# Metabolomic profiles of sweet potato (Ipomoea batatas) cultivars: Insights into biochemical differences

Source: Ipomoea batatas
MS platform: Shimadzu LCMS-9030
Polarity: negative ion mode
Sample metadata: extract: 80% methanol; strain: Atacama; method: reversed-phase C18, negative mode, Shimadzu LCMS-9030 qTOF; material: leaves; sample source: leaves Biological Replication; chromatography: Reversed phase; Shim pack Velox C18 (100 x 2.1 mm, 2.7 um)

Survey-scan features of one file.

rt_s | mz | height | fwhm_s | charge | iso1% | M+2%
375 | 722.7788 | 4.0e3 | 6 | - | - | -
375 | 722.6218 | 3.0e3 | 7 | - | - | -
375 | 774.3417 | 2.7e3 | 15 | - | - | -
375 | 758.2839 | 2.5e3 | 15 | - | - | -
375 | 718.3320 | 2.1e3 | 1 | - | - | -
375 | 724.7707 | 1.6e3 | 5 | - | - | -
375 | 723.5356 | 1.6e3 | 1 | - | - | -
375 | 716.2737 | 1.6e3 | 3 | - | - | -
375 | 981.5803 | 1.4e3 | 6 | - | - | -
375 | 715.2955 | 1.2e3 | 7 | - | - | -
375 | 713.4327 | 1.2e3 | 3 | - | - | -
376 | 722.7470 | 3.7e3 | 7 | 2 | 121 | -
376 | 723.7447 | 3.5e3 | 6 | 2 | 83 | -
376 | 722.8112 | 3.5e3 | 6 | - | - | -
376 | 722.8748 | 3.4e3 | 7 | - | - | -
376 | 723.7901 | 3.3e3 | 5 | - | - | -
376 | 722.5547 | 3.1e3 | 4 | - | - | -
376 | 723.6954 | 2.3e3 | 5 | - | - | -
376 | 677.0908 | 1.8e3 | 2 | - | - | -
376 | 716.3085 | 1.7e3 | 1 | - | - | -
376 | 717.9114 | 1.6e3 | 2 | 3 | 71 | -
376 | 718.0511 | 1.4e3 | 2 | - | - | -
376 | 677.2893 | 1.4e3 | 4 | - | - | -
376 | 715.8664 | 1.3e3 | 3 | - | - | -
376 | 718.9695 | 1.3e3 | 2 | - | - | -
376 | 714.9344 | 1.2e3 | 3 | 3 | 93 | -
376 | 724.3266 | 2.8e3 | 5 | - | - | -
376 | 724.8661 | 1.7e3 | 7 | 1 | 43 | -
376 | 725.2863 | 1.6e3 | 4 | - | - | -
376 | 724.5199 | 1.5e3 | 4 | - | - | -
376 | 676.9097 | 1.4e3 | 4 | - | - | -
376 | 725.0325 | 1.3e3 | 7 | - | - | -
376 | 678.1892 | 1.2e3 | 3 | - | - | -
376 | 720.9775 | 1.2e3 | 2 | - | - | -
376 | 676.4442 | 1.1e3 | 3 | - | - | -
376 | 765.3921 | 4.6e3 | 13 | - | - | -
376 | 676.1421 | 2.0e3 | 2 | - | - | -
376 | 723.9710 | 1.8e3 | 4 | - | - | -
376 | 676.2867 | 1.6e3 | 4 | - | - | -
376 | 717.7708 | 1.4e3 | 2 | - | - | -
